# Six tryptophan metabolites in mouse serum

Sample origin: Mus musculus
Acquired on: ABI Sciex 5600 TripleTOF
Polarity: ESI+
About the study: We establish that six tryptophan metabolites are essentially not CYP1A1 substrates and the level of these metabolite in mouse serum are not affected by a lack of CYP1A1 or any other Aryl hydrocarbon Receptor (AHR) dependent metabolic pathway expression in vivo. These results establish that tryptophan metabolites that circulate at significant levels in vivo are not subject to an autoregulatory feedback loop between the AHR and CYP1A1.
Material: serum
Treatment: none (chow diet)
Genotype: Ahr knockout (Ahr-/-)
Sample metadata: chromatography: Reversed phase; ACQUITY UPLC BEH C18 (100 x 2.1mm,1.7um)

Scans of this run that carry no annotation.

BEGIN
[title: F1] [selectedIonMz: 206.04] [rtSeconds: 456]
188.0670 <100>
79.0578 <65>
END

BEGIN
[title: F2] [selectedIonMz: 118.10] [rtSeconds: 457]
89.9422 <19>
76.9319 <5>
72.9368 <100>
71.9304 <36>
59.9309 <3>
59.0719 <17>
58.0654 <92>
56.0492 <4>
55.9344 <25>
END

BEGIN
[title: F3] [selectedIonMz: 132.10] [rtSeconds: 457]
113.9530 <21>
104.0536 <9>
90.9428 <17>
90.9347 <9>
90.9027 <100>
89.9386 <20>
73.9366 <34>
72.9317 <78>
71.9288 <30>
62.9295 <26>
56.9349 <7>
55.9344 <19>
END

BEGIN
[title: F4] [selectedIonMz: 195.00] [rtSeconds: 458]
163.0739 <100>
163.0626 <40>
149.1022 <48>
149.0553 <19>
108.0568 <16>
95.0506 <46>
91.0517 <45>
79.0543 <21>
END

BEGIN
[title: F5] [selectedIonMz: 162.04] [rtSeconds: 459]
116.0695 <45>
100.9305 <4>
73.0277 <100>
70.0665 <11>
58.9403 <3>
END

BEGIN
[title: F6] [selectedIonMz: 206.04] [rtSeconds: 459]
188.1075 <100>
73.0312 <21>
END

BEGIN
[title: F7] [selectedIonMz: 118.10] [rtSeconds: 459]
103.0610 <4>
89.9394 <21>
72.9371 <86>
72.0867 <11>
71.9300 <43>
59.9325 <4>
59.0731 <44>
58.0656 <100>
57.8885 <5>
55.9344 <27>
END

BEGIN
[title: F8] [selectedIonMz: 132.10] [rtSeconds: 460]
132.1008 <10>
113.9559 <9>
103.9506 <25>
90.9413 <16>
90.9019 <100>
89.9371 <28>
86.0951 <5>
73.9368 <40>
72.9388 <35>
72.9315 <29>
71.9274 <23>
62.9304 <38>
56.9345 <4>
55.9343 <28>
END

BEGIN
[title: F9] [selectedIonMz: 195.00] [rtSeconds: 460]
177.1290 <67>
177.0861 <100>
163.0796 <64>
163.0670 <21>
151.8653 <62>
149.0784 <41>
135.0782 <19>
133.0304 <19>
132.9059 <39>
121.0985 <18>
107.0832 <17>
91.0562 <88>
91.0504 <48>
65.0439 <40>
END

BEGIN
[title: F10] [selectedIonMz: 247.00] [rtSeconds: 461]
247.1575 <23>
247.1276 <15>
247.0966 <100>
END

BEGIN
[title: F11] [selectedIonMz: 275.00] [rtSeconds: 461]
257.1477 <35>
185.9570 <30>
171.0883 <95>
170.0897 <29>
169.0888 <52>
153.0790 <41>
152.0837 <45>
152.0663 <36>
151.0722 <58>
143.0955 <35>
125.0901 <90>
124.0819 <45>
123.0787 <99>
96.0892 <100>
END

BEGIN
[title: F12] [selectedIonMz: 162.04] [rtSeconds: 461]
116.0697 <30>
106.0711 <3>
101.9426 <6>
98.9576 <3>
73.0285 <100>
70.0634 <5>
END

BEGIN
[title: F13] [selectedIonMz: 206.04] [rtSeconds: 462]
188.0697 <100>
END

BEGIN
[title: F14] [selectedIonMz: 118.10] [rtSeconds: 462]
89.9385 <11>
72.9358 <69>
71.9284 <44>
61.9269 <3>
59.9277 <3>
59.0728 <27>
58.0648 <100>
57.8905 <3>
55.9342 <26>
END

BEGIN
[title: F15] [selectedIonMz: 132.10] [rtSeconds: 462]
113.9528 <26>
90.9426 <31>
90.9028 <100>
89.9378 <10>
73.9428 <5>
73.9363 <26>
72.9362 <68>
71.9307 <16>
71.9268 <12>
62.9800 <4>
62.9284 <31>
55.9325 <27>
END

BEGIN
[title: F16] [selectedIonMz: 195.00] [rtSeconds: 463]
177.0914 <78>
167.0676 <13>
163.0761 <100>
136.0503 <23>
107.0897 <20>
99.0433 <39>
91.0516 <28>
81.0684 <26>
END

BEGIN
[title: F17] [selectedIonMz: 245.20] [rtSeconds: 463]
245.1131 <100>
245.0841 <9>
245.0633 <2>
244.9992 <2>
244.9827 <4>
END

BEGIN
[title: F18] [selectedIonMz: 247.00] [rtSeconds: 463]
229.1988 <67>
229.1401 <100>
131.0822 <76>
105.0667 <23>
END

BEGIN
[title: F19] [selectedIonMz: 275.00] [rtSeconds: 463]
257.1603 <91>
215.1221 <36>
189.0295 <100>
159.0881 <10>
133.0653 <37>
END

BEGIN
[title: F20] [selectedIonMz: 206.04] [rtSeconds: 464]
160.0920 <89>
146.8933 <85>
73.0287 <100>
55.9360 <18>
END

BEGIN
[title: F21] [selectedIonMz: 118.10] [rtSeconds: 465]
89.9397 <21>
76.9311 <3>
72.9360 <100>
71.9291 <46>
59.0729 <37>
58.0653 <89>
55.9391 <6>
55.9335 <25>
END

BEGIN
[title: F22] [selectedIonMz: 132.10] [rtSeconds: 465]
113.9621 <16>
103.9592 <5>
90.9412 <12>
90.9052 <100>
89.9379 <24>
73.9379 <28>
72.9372 <45>
72.9287 <14>
71.9352 <6>
71.9291 <29>
62.9277 <24>
56.9348 <7>
55.9355 <14>
END

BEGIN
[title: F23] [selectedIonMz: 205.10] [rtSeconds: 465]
171.9485 <10>
149.0184 <28>
146.0559 <14>
133.0621 <35>
130.9216 <100>
121.1007 <33>
118.0638 <25>
END

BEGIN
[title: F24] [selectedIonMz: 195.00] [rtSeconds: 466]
177.0912 <44>
177.0861 <22>
163.0840 <73>
149.0990 <100>
135.0781 <29>
121.0658 <9>
81.0735 <22>
79.0546 <29>
END

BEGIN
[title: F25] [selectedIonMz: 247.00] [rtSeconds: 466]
238.8703 <100>
124.0882 <18>
67.0530 <53>
END

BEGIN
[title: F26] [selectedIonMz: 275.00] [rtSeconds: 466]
217.0827 <5>
207.0453 <5>
189.0293 <100>
END

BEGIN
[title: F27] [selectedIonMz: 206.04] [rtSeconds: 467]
160.0993 <100>
150.0305 <97>
END

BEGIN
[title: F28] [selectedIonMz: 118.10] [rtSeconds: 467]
89.9446 <3>
89.9380 <15>
72.9377 <80>
71.9294 <47>
59.9318 <6>
59.0730 <32>
58.0650 <100>
55.9335 <17>
END

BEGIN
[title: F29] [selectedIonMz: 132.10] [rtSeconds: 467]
113.9523 <7>
90.9389 <48>
90.9035 <100>
89.9416 <4>
73.9367 <55>
72.9374 <82>
71.9299 <19>
62.9300 <23>
56.9350 <7>
55.9345 <27>
END

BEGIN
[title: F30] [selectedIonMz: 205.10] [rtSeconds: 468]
187.1099 <56>
149.0268 <100>
146.0606 <99>
130.9183 <94>
71.0478 <69>
END
